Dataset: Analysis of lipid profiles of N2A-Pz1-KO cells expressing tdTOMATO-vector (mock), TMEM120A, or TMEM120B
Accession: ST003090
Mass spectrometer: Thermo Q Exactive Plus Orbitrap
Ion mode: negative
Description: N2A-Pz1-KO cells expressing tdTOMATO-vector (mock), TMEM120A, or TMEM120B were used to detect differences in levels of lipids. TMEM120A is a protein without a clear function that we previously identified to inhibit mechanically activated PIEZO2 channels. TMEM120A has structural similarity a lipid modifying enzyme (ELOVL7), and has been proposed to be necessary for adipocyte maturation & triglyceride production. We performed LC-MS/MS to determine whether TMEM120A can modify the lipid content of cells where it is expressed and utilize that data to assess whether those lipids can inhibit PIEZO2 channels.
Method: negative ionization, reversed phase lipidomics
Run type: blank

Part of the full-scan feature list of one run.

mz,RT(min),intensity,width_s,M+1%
596.5454,13.92,1.2e5,12,-
571.4977,13.92,9.0e4,12,-
487.3792,13.95,7.8e5,13,36
595.5419,13.95,2.8e5,12,-
844.6115,13.97,1.3e5,24,51
550.3747,13.98,1.1e5,12,-
804.6149,13.98,8.9e4,13,48
527.4468,14.04,1.5e5,11,40
367.3581,14.05,8.9e5,12,30
605.4786,14.05,1.5e5,11,44
223.0284,14.09,2.5e5,16,-
555.5361,14.09,1.0e5,13,-
435.4209,14.10,1.5e5,15,34
438.4398,14.10,1.0e5,14,24
241.2174,14.11,1.3e5,14,-
437.4365,14.13,3.4e5,16,-
846.6274,14.13,1.2e5,14,63
449.4365,14.15,3.4e5,14,37
744.5558,14.17,1.3e5,13,-
451.4521,14.18,7.7e5,13,34
227.2018,14.20,1.4e5,12,-
223.0284,14.24,2.6e5,11,7
872.6423,14.24,1.3e5,18,57
381.3738,14.24,4.3e5,14,27
481.4263,14.27,8.8e4,15,-
465.4677,14.30,2.5e5,22,38
227.2018,14.31,1.4e5,3,-
623.5737,14.32,3.6e5,13,43
626.5482,14.32,2.1e5,12,40
313.0785,14.33,8.4e5,73,-
241.2174,14.33,1.2e5,5,-
599.5290,14.36,1.0e5,11,-
572.4322,14.43,2.9e5,11,46
223.0284,14.43,2.6e5,4,-
241.2174,14.43,1.5e5,12,-
395.3895,14.44,5.7e5,13,-
227.2018,14.45,1.6e5,9,-
396.3928,14.49,1.6e5,12,21
241.0566,14.49,1.3e5,70,-
491.4833,14.56,4.4e5,13,38
479.4833,14.56,3.6e5,15,34
477.4677,14.56,1.9e5,14,-
227.2018,14.57,1.5e5,6,-
493.4988,14.58,7.6e5,14,35
409.4051,14.63,2.0e5,15,27
651.6046,14.66,1.5e5,12,57
223.0284,14.67,2.9e5,7,-
315.0753,14.67,1.3e5,61,-
507.5145,14.70,2.1e5,21,40
241.2174,14.73,1.6e5,16,-
529.4623,14.74,8.4e6,11,38
239.0598,14.75,1.2e6,73,8
223.0284,14.75,3.0e5,4,8
240.0594,14.75,1.8e5,73,-
314.0781,14.76,1.8e5,64,11
565.4393,14.76,1.4e5,10,40
204.0360,14.78,2.6e5,114,-
423.4207,14.81,2.7e5,11,35
223.0284,14.83,2.9e5,4,-
639.6298,14.84,9.7e4,15,-
527.4467,14.85,1.8e6,12,38
204.0359,14.88,2.4e5,5,-
519.5145,14.88,1.8e5,12,36
534.5332,14.88,1.2e5,12,-
521.5301,14.88,3.4e5,15,40
223.0284,14.88,2.7e5,3,-
241.2174,14.88,1.8e5,5,-
535.5455,14.91,6.7e5,13,43
533.5299,14.93,2.9e5,13,-
223.0284,14.94,2.7e5,3,-
437.4364,14.96,1.1e5,12,40
241.0198,15.01,1.1e5,11,-
223.0284,15.02,2.6e5,7,-
204.0359,15.04,2.6e5,6,-
683.5848,15.06,1.0e5,10,41
204.0359,15.07,2.7e5,5,-
549.5612,15.07,2.4e5,19,43
297.0471,15.07,1.1e5,42,-
451.4521,15.10,1.5e5,12,34
257.2399,15.11,1.1e5,42,-
681.6783,15.11,8.7e4,11,48
213.1861,15.12,1.1e5,438,-
223.0284,15.13,2.3e5,5,-
561.5618,15.14,1.7e5,13,-
564.5808,15.15,1.4e5,12,-
563.5774,15.19,3.4e5,13,-
575.5773,15.20,3.2e5,12,40
577.5930,15.20,6.2e5,12,42
426.8768,15.21,1.1e5,378,-
204.0359,15.27,2.6e5,10,-
290.9689,15.32,9.5e4,91,-
325.1843,15.34,8.1e5,490,23
339.1999,15.39,5.9e5,475,-
591.6085,15.39,1.6e5,20,-
241.2174,15.39,2.2e5,175,-
603.6083,15.41,9.8e4,15,-
430.8709,15.42,1.7e5,439,-
239.1290,15.43,8.7e4,11,-
311.1687,15.44,9.7e5,491,-
265.1479,15.45,9.9e5,534,-
619.6403,15.45,4.0e5,13,48
617.6245,15.46,1.8e5,13,55
240.9835,15.49,2.6e5,150,-
605.6241,15.49,2.4e5,13,46
266.1513,15.51,1.5e5,483,-
396.1463,15.54,8.7e4,206,23
297.1530,15.55,3.6e5,476,-
633.6557,15.57,1.1e5,23,-
257.2399,15.63,1.2e5,15,-
257.2399,15.71,1.3e5,126,-
312.1720,15.73,1.9e5,469,-
647.6714,15.73,1.5e5,15,-
659.6710,15.73,1.3e5,13,-
661.6868,15.77,2.6e5,15,51
775.6155,15.77,1.0e5,52,58
239.1290,15.77,9.9e4,41,-
417.3222,15.84,9.7e4,365,-
253.2175,15.84,1.3e5,425,-
340.2032,15.94,1.3e5,453,-
703.7354,16.03,1.7e5,14,-
689.7200,16.04,1.0e5,17,-
704.7386,16.05,9.9e4,16,-
241.0198,16.09,1.4e5,80,-
488.8949,16.17,1.5e5,448,-
651.9487,16.20,9.0e4,419,-
479.3230,16.23,1.4e5,426,-
239.1290,16.28,9.1e4,9,-
242.1763,16.30,3.2e5,460,-
745.7818,16.33,1.0e5,16,-
239.1290,16.41,9.0e4,12,21
227.2018,16.44,2.6e5,271,-
241.0198,16.46,1.4e5,3,-
428.8738,16.50,2.1e5,441,-
286.0392,16.53,8.9e4,12,-
241.0198,16.58,1.5e5,88,-
429.0531,16.62,9.1e4,6,-
277.1810,16.63,2.3e5,443,-
490.8919,16.76,1.2e5,381,-
429.0542,16.79,1.0e5,8,-
287.9943,16.86,6.0e5,470,-
286.0391,16.87,9.7e4,5,-
286.0390,16.92,9.7e4,3,-
429.0534,16.93,8.7e4,5,-
297.2435,16.95,1.0e5,275,-
288.0307,17.05,3.6e5,455,-
286.0391,17.07,9.9e4,4,-
429.0543,17.10,9.9e4,10,-
286.0391,17.17,1.1e5,10,-
467.2440,17.18,2.0e5,433,-
429.0543,17.18,1.3e5,25,-
286.0391,17.30,1.2e5,22,-
240.9835,17.55,2.2e5,282,-
623.9178,17.56,2.0e5,432,-
429.0542,17.56,1.0e5,4,-
350.1254,17.62,8.9e4,408,-
429.0545,17.76,1.3e5,18,-
286.0390,17.87,1.1e5,2,-
241.2174,17.90,2.0e5,7,-
429.0544,17.93,1.2e5,7,-
286.0391,17.95,1.1e5,6,17
241.2174,18.04,1.8e5,8,-
259.9994,18.13,1.3e5,450,-
241.2174,18.13,2.0e5,6,-
241.0199,18.16,1.3e5,239,-
399.2518,18.22,9.6e4,298,-
269.2123,18.26,8.9e4,452,-
257.2399,18.29,1.1e5,64,-
241.2174,18.35,2.0e5,14,-
286.0391,18.35,1.4e5,15,-
241.2174,18.43,1.8e5,6,-
266.0517,18.49,1.8e5,369,-
286.0391,18.57,1.4e5,11,-
241.2175,18.60,2.0e5,10,-
345.9687,18.61,9.5e4,374,-
286.0391,18.65,1.2e5,4,-
286.0391,18.77,1.3e5,7,-
241.2174,18.79,1.9e5,8,-
286.0391,18.86,1.3e5,7,-
241.2174,18.90,1.9e5,6,-
265.0483,19.01,1.1e6,404,-
407.1874,19.02,1.1e5,383,-
241.2174,19.03,2.0e5,20,-
286.0391,19.07,1.4e5,15,-
257.2399,19.10,9.6e4,43,-
427.9720,19.13,9.2e4,323,-
286.0390,19.19,1.4e5,5,-
241.2174,19.27,1.8e5,12,-
286.0391,19.27,1.4e5,4,-
260.9912,19.28,1.4e5,381,-
286.0391,19.42,1.4e5,12,-
241.2175,19.49,1.8e5,5,-
207.0103,19.50,1.2e5,168,-
227.2018,19.51,2.1e5,146,-
286.0391,19.58,1.4e5,5,-
241.2175,19.61,1.9e5,29,-
286.0391,19.69,1.5e5,10,11
511.0574,19.77,1.0e5,268,-
338.2394,19.81,1.4e5,358,-
370.0133,19.86,1.8e5,315,17
286.0391,19.87,1.4e5,7,-
257.2400,19.90,9.0e4,20,-
347.0513,19.93,3.5e5,360,-
343.0878,20.11,5.8e5,405,-
286.0391,20.13,1.4e5,11,-
429.0549,20.18,1.6e5,246,-
241.2175,20.22,1.7e5,15,-
427.2831,20.23,1.1e5,329,-
286.0391,20.24,1.7e5,7,-
347.1510,20.29,1.1e5,361,-
257.2400,20.29,9.3e4,66,-
286.0391,20.35,1.4e5,5,-
285.2712,20.37,9.9e4,19,-
288.0102,20.50,2.1e5,376,-
286.0391,20.50,1.4e5,9,-
225.9946,20.51,1.6e5,233,-
292.0251,20.51,1.2e5,427,-
286.0391,20.62,1.6e5,6,-
452.0164,20.62,1.4e5,280,-
286.0391,20.69,1.3e5,4,-
286.0391,20.80,1.5e5,7,-
203.0327,20.85,4.7e6,420,-
286.0391,20.86,1.5e5,6,14
419.2392,20.91,2.0e5,314,-
315.0930,20.94,1.0e5,367,-
286.0391,21.02,1.3e5,3,-
285.0357,21.07,1.2e6,351,-
424.9975,21.14,1.4e5,322,-
345.0442,21.14,1.1e5,137,-
286.0391,21.14,1.6e5,9,-
241.2175,21.17,1.8e5,67,-
285.2712,21.17,9.7e4,100,-
393.1718,21.18,1.4e5,358,-
257.2400,21.19,8.9e4,8,-
342.9943,21.23,1.9e5,362,-
204.0360,21.26,5.2e5,403,-
286.0391,21.27,1.4e5,3,-
315.0566,21.31,1.8e5,397,-
286.0391,21.31,1.6e5,7,-
202.0265,21.33,2.0e5,26,-
257.2400,21.37,8.9e4,15,-
286.0391,21.43,1.3e5,4,-
286.0391,21.51,1.5e5,3,12
206.0071,21.55,1.4e6,386,-
227.2018,21.58,1.9e5,33,-
286.0392,21.61,1.6e5,10,-
447.2705,21.62,1.8e5,293,-
343.1241,21.72,1.5e5,393,-
263.0412,21.76,1.4e5,134,-
286.0391,21.78,1.7e5,10,12
207.0104,21.82,1.3e5,158,-
286.0392,21.97,1.5e5,22,-
217.0031,22.02,1.8e5,232,-
365.9563,22.03,1.0e5,268,-
368.0421,22.05,1.1e5,245,-
519.1492,22.07,1.3e5,16,27
497.1674,22.09,2.2e5,17,-
353.0232,22.12,1.2e5,17,-
307.9977,22.13,2.9e5,156,9
348.9661,22.14,9.1e4,16,-
367.0388,22.15,7.4e5,277,-
449.0420,22.15,5.1e5,19,20
472.0039,22.15,2.8e5,14,14
517.0293,22.15,1.1e5,12,-
430.9693,22.15,9.7e4,12,-
280.9788,22.16,3.8e5,19,10
512.9722,22.16,9.0e4,11,-
362.9818,22.16,4.4e5,18,-
777.0571,22.16,1.5e5,10,-
431.3372,22.16,1.2e5,10,-
594.9754,22.16,8.7e4,10,-
608.9912,22.17,1.6e5,13,-
435.0264,22.17,1.2e5,13,-
599.0324,22.17,1.1e5,11,-
613.0487,22.18,2.7e5,12,24
523.0011,22.18,1.5e5,10,16
364.9789,22.18,1.4e5,17,-
636.0102,22.18,1.3e5,11,21
341.1090,22.18,1.0e5,15,-
531.0448,22.20,3.3e5,17,-
526.9878,22.20,2.3e5,12,-
554.0072,22.20,1.9e5,10,-
695.0529,22.20,1.6e5,11,-
282.9759,22.20,1.3e5,21,-
605.0042,22.20,1.2e5,12,-
390.0008,22.21,3.8e5,20,14
225.9947,22.21,1.5e5,92,-
446.9820,22.21,1.3e5,13,-
690.9962,22.21,1.2e5,12,24
276.9919,22.21,9.7e4,11,-
373.0106,22.22,1.3e6,11,12
444.9850,22.22,3.2e5,14,-
401.1302,22.22,2.4e5,15,-
538.0200,22.22,1.2e5,9,-
687.0089,22.22,1.2e5,10,27
798.0479,22.22,1.1e5,8,27
619.0203,22.22,6.5e5,10,-
634.0394,22.22,3.1e5,9,33
440.9982,22.22,1.4e5,11,-
757.0300,22.22,1.4e5,9,-
718.0146,22.22,8.7e4,11,-
701.0245,22.23,5.1e5,9,19
879.0484,22.23,2.1e5,7,23
865.0329,22.23,1.2e5,8,26
634.9943,22.23,1.2e5,9,31
455.0138,22.24,1.1e6,10,11
537.0166,22.24,8.1e5,11,-
470.9877,22.24,1.4e5,9,-
483.1333,22.24,1.2e5,13,-
813.0182,22.24,1.2e5,8,-
305.0232,22.25,1.3e7,10,9
387.0263,22.25,8.3e6,9,11
469.0294,22.25,4.9e6,9,13
551.0321,22.25,3.1e6,9,16
633.0358,22.25,1.9e6,9,-
291.0076,22.25,1.3e6,11,9
715.0399,22.25,1.2e6,9,22
485.0033,22.25,6.0e5,8,18
797.0441,22.25,4.4e5,9,-
209.0045,22.25,3.5e5,12,-
675.0255,22.25,1.9e5,9,22
358.9950,22.25,1.4e5,11,-
388.9845,22.25,1.3e5,8,-
552.9905,22.25,1.3e5,9,-
620.0238,22.25,1.1e5,11,35
611.0416,22.25,1.0e5,11,26
961.0525,22.25,9.6e4,6,39
404.0036,22.25,9.4e4,7,22
773.0010,22.25,8.8e4,10,-
223.0202,22.26,9.4e6,11,7
567.0066,22.26,5.2e5,8,17
649.0096,22.26,3.7e5,8,-
783.0286,22.26,2.5e5,10,-
593.0206,22.26,2.1e5,10,-
511.0175,22.26,2.0e5,9,16
566.0437,22.26,8.8e4,9,-
529.0378,22.27,2.1e5,9,20
716.9984,22.27,1.0e5,9,-
320.9971,22.28,8.4e5,8,10
403.0003,22.28,8.3e5,8,-
731.0138,22.28,2.7e5,8,-
282.9484,22.28,2.4e5,6,-
307.0271,22.28,2.1e5,10,10
484.0403,22.28,1.2e5,7,-
446.9546,22.28,1.2e5,7,-
528.9574,22.28,1.1e5,7,-
283.0287,22.29,8.8e5,17,7
365.0318,22.29,5.5e5,12,15
447.0349,22.29,3.7e5,12,20
203.0234,22.29,3.2e5,112,-
320.0341,22.29,1.8e5,6,-
364.9514,22.29,1.7e5,6,-
402.0373,22.29,1.7e5,6,-
238.0311,22.29,1.2e5,6,-
284.0291,22.29,9.7e4,11,-
200.9453,22.29,2.9e5,6,-
238.9941,22.29,1.8e5,7,-
260.0753,22.30,1.4e5,6,-
627.0192,22.30,1.0e5,20,19
482.2551,22.38,1.8e5,15,61
218.0313,22.38,9.3e4,11,-
484.2711,22.40,1.0e5,11,50
471.2632,22.43,1.5e5,13,-
470.2551,22.44,1.6e5,15,50
483.2634,22.44,1.1e5,13,-
202.9877,22.61,1.7e5,8,-
201.0258,22.61,2.5e6,30,14
202.0290,22.67,1.9e5,27,-
236.9715,22.68,9.2e4,38,-
359.0149,22.69,2.3e5,22,12
218.9991,22.70,1.1e5,27,-
202.9876,22.73,2.4e5,5,-
219.0074,22.73,1.9e5,45,-
235.9739,22.73,1.5e5,40,10
375.9958,22.73,9.3e4,29,22
220.9960,22.77,3.4e5,45,-
234.9760,22.79,2.1e5,21,-
202.9877,22.82,2.5e5,47,-
227.0134,22.86,1.4e5,13,-
225.0170,22.87,1.3e5,11,-
240.9698,22.90,1.6e5,14,-
227.0134,22.99,1.7e5,7,-
268.9424,23.05,8.9e4,67,-
226.0170,23.09,1.1e5,30,-
240.9699,23.10,1.6e5,34,-
218.9992,23.10,9.1e4,6,-
234.9760,23.23,1.1e5,31,-
220.9961,23.36,2.2e5,25,-
226.0171,23.38,1.2e5,18,-
203.0233,23.55,1.4e5,7,-
220.9961,23.72,2.2e5,5,-
234.9760,23.78,9.4e4,6,-
234.9760,23.88,1.0e5,4,-
234.9760,23.92,9.5e4,4,8
